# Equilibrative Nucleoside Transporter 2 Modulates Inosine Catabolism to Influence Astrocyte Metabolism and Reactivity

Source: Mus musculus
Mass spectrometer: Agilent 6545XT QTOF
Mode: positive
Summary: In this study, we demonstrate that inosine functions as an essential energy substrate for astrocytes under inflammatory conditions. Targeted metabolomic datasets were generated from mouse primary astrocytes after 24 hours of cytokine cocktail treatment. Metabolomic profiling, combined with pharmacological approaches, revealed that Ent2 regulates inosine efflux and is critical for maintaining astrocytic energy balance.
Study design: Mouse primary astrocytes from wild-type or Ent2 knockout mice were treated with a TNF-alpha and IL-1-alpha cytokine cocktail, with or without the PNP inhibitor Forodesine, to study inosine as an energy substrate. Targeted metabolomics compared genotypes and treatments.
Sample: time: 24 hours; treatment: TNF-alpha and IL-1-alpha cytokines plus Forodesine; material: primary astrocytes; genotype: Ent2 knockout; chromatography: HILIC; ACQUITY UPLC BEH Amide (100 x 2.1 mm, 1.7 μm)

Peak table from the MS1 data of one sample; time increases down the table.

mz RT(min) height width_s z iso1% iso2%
101.008 14.92 3.2e2 9 - - -
217.104 14.94 3.0e2 13 - - -
139.051 14.94 2.6e2 3 - - -
393.285 14.95 3.3e2 11 - - -
109.101 14.97 3.6e2 7 - - -
84.964 14.97 2.9e2 5 - - -
251.982 14.98 3.1e2 7 - - -
118.122 14.99 3.2e2 5 - - -
98.072 15.00 3.5e2 3 - - -
156.139 15.00 3.4e2 4 - - -
81.913 15.01 4.3e2 45 - - -
421.328 15.02 3.2e2 29 - - -
143.117 15.05 4.0e2 18 - - -
142.035 15.05 3.5e2 10 - - -
139.050 15.05 3.0e2 7 - - -
140.002 15.07 3.4e2 13 - - -
98.072 15.07 2.9e2 5 - - -
122.096 15.08 3.7e2 40 - - -
152.070 15.10 4.1e2 14 - - -
125.025 15.11 3.3e2 4 - - -
77.038 15.12 3.8e2 10 - - -
118.123 15.12 3.1e2 5 - - -
117.110 15.12 3.1e2 6 - - -
156.139 15.12 2.5e2 6 - - -
110.071 15.13 4.7e2 58 - - -
399.346 15.13 2.7e2 2 - - -
217.104 15.14 3.4e2 13 - - -
153.138 15.15 3.4e2 48 - - -
142.035 15.16 3.3e2 5 - - -
143.019 15.17 5.1e2 4 - - -
82.914 15.17 4.2e2 40 - - -
421.328 15.17 3.0e2 5 - - -
225.132 15.17 2.8e2 4 - - -
82.065 15.17 2.6e2 7 - - -
101.008 15.19 3.2e2 7 - - -
140.002 15.19 3.1e2 3 - - -
123.055 15.19 2.6e2 5 - - -
153.091 15.22 2.7e2 8 - - -
288.288 15.22 3.6e2 19 - - -
184.180 15.23 3.1e2 7 - - -
117.110 15.25 3.0e2 4 - - -
109.064 15.26 2.8e2 3 - - -
180.979 15.27 2.9e2 6 - - -
388.802 15.27 2.5e2 7 - - -
156.139 15.27 2.9e2 4 - - -
421.328 15.29 3.1e2 10 - - -
139.094 15.29 2.7e2 4 - - -
322.830 15.29 2.5e2 6 - - -
142.122 15.30 2.4e2 3 - - -
142.035 15.32 3.5e2 18 - - -
91.054 15.32 3.0e2 19 - - -
153.091 15.33 4.1e2 6 - - -
184.920 15.33 2.6e2 4 - - -
288.289 15.34 4.0e2 3 - - -
195.123 15.34 3.1e2 4 - - -
183.102 15.34 2.7e2 5 - - -
152.070 15.37 3.6e2 11 - - -
399.347 15.38 3.2e2 19 - - -
93.070 15.38 2.8e2 13 - - -
125.025 15.40 3.2e2 16 - - -
139.051 15.41 3.1e2 3 - - -
225.131 15.41 3.1e2 5 - - -
143.117 15.42 4.3e2 4 - - -
137.097 15.42 3.3e2 6 - - -
288.288 15.42 3.2e2 3 - - -
79.054 15.43 3.2e2 8 - - -
263.146 15.43 2.9e2 6 - - -
109.064 15.44 3.9e2 8 - - -
109.101 15.46 3.5e2 35 - - -
162.899 15.47 4.0e2 11 - - -
104.071 15.48 3.0e2 11 - - -
153.138 15.50 4.2e2 10 - - -
77.038 15.50 3.8e2 8 - - -
119.087 15.51 2.6e2 4 - - -
123.055 15.52 3.2e2 3 - - -
122.096 15.56 3.7e2 7 - - -
98.072 15.57 3.3e2 7 - - -
82.065 15.60 3.2e2 8 - - -
399.346 15.61 3.2e2 8 - - -
119.087 15.61 2.6e2 3 - - -
393.286 15.62 3.2e2 21 - - -
171.149 15.62 3.4e2 5 - - -
101.008 15.64 4.2e2 25 - - -
118.122 15.64 3.2e2 15 - - -
139.094 15.65 3.2e2 7 - - -
153.138 15.66 4.6e2 7 - - -
82.914 15.66 3.3e2 4 - - -
142.035 15.66 3.1e2 9 - - -
180.979 15.67 3.7e2 25 - - -
143.018 15.67 3.0e2 2 - - -
78.956 15.67 2.8e2 7 - - -
288.288 15.68 3.4e2 4 - - -
183.102 15.70 2.8e2 4 - - -
241.002 15.71 3.7e2 36 - - -
217.103 15.72 2.8e2 4 - - -
153.138 15.72 2.8e2 2 - - -
399.346 15.74 3.1e2 13 - - -
143.018 15.77 2.9e2 3 - - -
91.054 15.77 3.3e2 13 - - -
124.076 15.80 3.5e2 4 - - -
78.956 15.80 2.8e2 4 - - -
79.054 15.84 3.1e2 5 - - -
122.096 15.85 3.5e2 15 - - -
139.094 15.86 3.2e2 5 - - -
98.072 15.87 3.6e2 3 - - -
195.122 15.89 3.1e2 4 - - -
118.122 15.92 2.6e2 3 - - -
162.899 15.95 3.1e2 3 - - -
142.035 15.96 4.2e2 7 - - -
112.076 15.96 2.8e2 3 - - -
